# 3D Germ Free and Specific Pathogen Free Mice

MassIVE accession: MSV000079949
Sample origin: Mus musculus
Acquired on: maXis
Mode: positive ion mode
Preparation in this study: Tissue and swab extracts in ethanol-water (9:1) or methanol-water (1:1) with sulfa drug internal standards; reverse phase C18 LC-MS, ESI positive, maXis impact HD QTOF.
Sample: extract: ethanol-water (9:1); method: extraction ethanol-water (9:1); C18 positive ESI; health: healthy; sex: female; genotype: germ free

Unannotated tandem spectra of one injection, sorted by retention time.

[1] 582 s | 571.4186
strong (>30%): 571.416
medium (5-30%): 82.949 124.080 149.021 159.068 163.074 189.164 204.920 211.095 227.201 233.150 239.137 241.081 251.156 260.818 278.209 302.804 305.254 338.268 365.289 366.312 403.250 405.324 421.242 427.318 489.452 550.355 553.458

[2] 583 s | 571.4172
strong (>30%): 571.415
medium (5-30%): 113.081 123.046 124.091 130.099 152.131 172.069 172.928 181.150 198.081 208.114 240.150 241.004 270.174 272.142 285.158 287.156 303.229 308.311 322.170 330.208 347.781 351.170 371.219 497.386 505.322 534.357 568.333

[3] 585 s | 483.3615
strong (>30%): 483.365
medium (5-30%): 80.957 119.101 123.118 137.098 137.136 140.040 140.070 186.077 195.101 208.148 209.079 235.140 283.121 286.835 298.111 305.334 341.177 351.185 353.252 360.039 361.198 375.199 399.356 409.172 436.298 480.539 481.262

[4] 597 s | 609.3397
strong (>30%): 609.340
medium (5-30%): 117.068 125.072 142.955 163.005 179.133 186.937 198.028 267.115 273.103 282.318 283.285 283.328 297.363 301.221 317.113 324.153 325.134 329.998 375.315 406.314 413.277 419.188 431.350 565.313 570.728 577.472 607.512

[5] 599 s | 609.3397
strong (>30%): 609.342
medium (5-30%): 95.092 96.925 107.966 113.849 124.111 132.092 144.115 189.096 209.081 219.092 232.962 255.224 263.124 265.153 282.313 296.338 303.146 307.146 316.257 323.195 337.103 398.852 431.350 475.394 550.253 605.456 606.484

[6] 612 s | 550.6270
strong (>30%): 550.620
medium (5-30%): 93.075 95.092 97.103 113.136 125.089 137.140 160.206 179.061 183.111 197.072 245.113 267.118 269.064 270.969 277.142 281.067 281.274 282.310 305.202 307.160 307.296 314.854 342.154 375.357 465.521 467.177 503.414

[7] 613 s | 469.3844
strong (>30%): 469.382
medium (5-30%): 93.088 97.050 105.079 122.108 123.119 128.147 131.089 137.059 149.104 179.181 209.193 215.105 219.209 232.995 249.178 271.122 295.149 296.161 301.107 321.121 331.198 389.365 393.372 430.157 466.533 467.241 467.271

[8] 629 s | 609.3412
strong (>30%): 609.342
medium (5-30%): 148.939 211.107 237.110 243.085 273.152 279.101 282.318 283.264 283.328 284.819 286.314 290.171 297.342 302.147 329.168 351.028 357.069 363.153 365.190 445.317 454.537 505.867 520.651 591.674 593.144 607.327 607.417

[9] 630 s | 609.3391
strong (>30%): 609.343
medium (5-30%): 117.092 123.046 140.070 163.006 241.189 277.083 282.313 283.261 283.319 322.134 331.130 351.301 365.825 404.349 411.205 417.115 453.356 474.298 492.398 520.582 521.575 551.293 557.528 560.559 561.429 561.482 607.547

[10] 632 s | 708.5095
strong (>30%): 495.262 496.276 551.327 552.330 607.390 608.392 609.393 663.449 664.455
medium (5-30%): 117.094 202.046 206.117 246.200 291.235 315.885 351.949 373.211 419.043 439.207 454.325 496.336 499.054 515.322 543.095 553.334 705.498 706.464 708.511

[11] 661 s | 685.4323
strong (>30%): 685.425
medium (5-30%): 174.063 184.889 206.147 216.921 223.074 229.154 231.189 232.097 256.914 284.274 288.165 293.136 303.273 307.200 309.120 342.774 348.955 349.847 365.158 385.244 407.322 461.350 481.261 511.275 517.248 608.381 609.347

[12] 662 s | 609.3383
strong (>30%): 609.334
medium (5-30%): 115.019 158.097 162.998 175.062 209.127 211.097 227.158 230.136 239.057 258.149 265.165 268.301 282.319 283.086 283.317 296.334 297.085 310.860 324.363 343.397 345.098 367.297 441.326 453.541 520.585 538.605 549.421
